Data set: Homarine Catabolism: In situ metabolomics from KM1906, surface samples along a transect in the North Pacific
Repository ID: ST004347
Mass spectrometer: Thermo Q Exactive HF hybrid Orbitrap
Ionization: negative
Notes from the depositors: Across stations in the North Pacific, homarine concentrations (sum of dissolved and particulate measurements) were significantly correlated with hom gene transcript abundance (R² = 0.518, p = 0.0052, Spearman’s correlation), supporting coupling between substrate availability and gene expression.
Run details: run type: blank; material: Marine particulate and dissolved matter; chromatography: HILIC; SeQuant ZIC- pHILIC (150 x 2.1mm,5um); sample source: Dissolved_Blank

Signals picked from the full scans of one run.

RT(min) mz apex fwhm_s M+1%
18.97 90.009 2.1e5 11 -
18.97 93.008 2.0e5 14 -
18.97 160.051 1.9e5 8 -
18.97 119.024 1.5e5 18 -
18.97 161.046 1.4e5 13 -
18.97 201.078 9.7e4 11 -
18.97 193.073 8.1e4 10 -
18.97 119.060 7.5e4 12 -
18.97 89.013 7.2e4 11 -
18.97 107.037 7.0e4 15 -
18.97 200.094 6.6e4 9 -
18.97 135.035 5.2e4 17 -
18.98 112.999 7.2e4 6 -
18.98 158.944 6.0e4 9 -
19.01 212.240 8.7e4 23 -
19.01 77.968 8.3e4 11 -
19.01 172.007 5.7e4 9 -
19.05 297.918 7.0e4 59 -
19.05 228.050 4.3e4 6 -
19.08 200.986 6.4e4 12 -
19.08 224.916 6.0e4 7 -
19.08 61.027 4.3e4 9 -
19.09 102.055 7.2e4 30 -
19.09 164.082 5.6e4 8 -
19.11 61.036 8.8e4 71 -
19.11 283.630 6.1e4 25 -
19.12 244.906 6.9e4 7 -
19.12 235.122 5.1e4 8 -
19.14 268.925 7.5e4 9 -
19.16 280.903 6.7e4 8 -
19.16 146.024 5.5e4 21 -
19.16 169.086 5.3e4 14 -
19.17 220.936 7.9e4 36 -
19.17 74.992 7.2e4 38 -
19.17 360.889 6.1e4 6 -
19.17 183.102 5.8e4 34 -
19.19 140.965 5.9e4 9 -
19.19 119.060 5.7e4 7 -
19.19 204.088 4.3e4 7 -
19.20 139.050 8.1e4 8 -
19.20 498.832 5.3e4 8 -
19.20 123.797 3.9e4 7 -
19.22 313.931 9.2e4 49 -
19.22 61.970 7.0e4 9 -
19.22 234.921 6.9e4 24 -
19.22 87.019 4.2e4 11 -
19.23 61.001 2.7e5 6 -
19.23 61.998 2.4e5 71 -
19.23 458.840 6.0e4 28 -
19.25 185.083 6.7e4 10 -
19.25 314.887 4.8e4 12 -
19.27 92.049 2.1e5 226 -
19.27 212.016 1.3e5 4 -
19.27 93.019 1.0e5 7 -
19.27 380.863 7.9e4 6 -
19.28 61.115 1.9e5 45 -
19.28 292.892 1.2e5 54 -
19.28 211.278 1.1e5 42 -
19.28 77.968 8.8e4 27 -
19.28 268.925 7.2e4 8 -
19.28 165.077 5.9e4 7 -
19.28 108.039 5.6e4 6 -
19.28 228.050 4.7e4 7 -
19.30 112.998 8.2e4 15 -
19.30 117.091 6.7e4 24 -
19.30 104.024 6.6e4 13 -
19.30 157.086 6.0e4 11 -
19.30 113.060 5.4e4 35 -
19.33 122.035 2.7e5 10 -
19.33 212.235 2.1e5 11 -
19.33 84.019 1.2e5 31 -
19.33 165.019 4.8e4 10 -
19.33 140.977 4.8e4 32 -
19.34 127.050 7.6e4 23 -
19.34 159.011 6.2e4 6 -
19.34 224.916 5.2e4 8 -
19.34 123.818 4.8e4 28 -
19.34 121.043 4.4e4 8 -
19.34 123.728 4.0e4 8 -
19.36 256.237 5.9e4 14 -
19.38 157.011 1.2e5 37 -
19.38 93.019 9.7e4 16 -
19.38 161.083 8.3e4 26 -
19.38 72.992 7.3e4 9 -
19.38 143.071 7.1e4 38 -
19.39 112.039 6.1e4 24 -
19.41 97.040 1.7e5 6 -
19.41 150.030 1.1e5 16 -
19.41 139.050 8.2e4 25 -
19.41 179.057 7.2e4 30 -
19.41 76.003 5.8e4 10 -
19.41 158.016 5.1e4 5 -
19.42 227.058 1.7e5 17 -
19.42 71.013 8.5e4 54 -
19.42 225.089 6.6e4 11 -
19.42 216.921 5.4e4 24 -
19.42 215.081 4.9e4 9 -
19.42 127.039 4.6e4 10 -
19.42 137.054 4.2e4 7 -
19.44 135.035 6.5e4 9 -
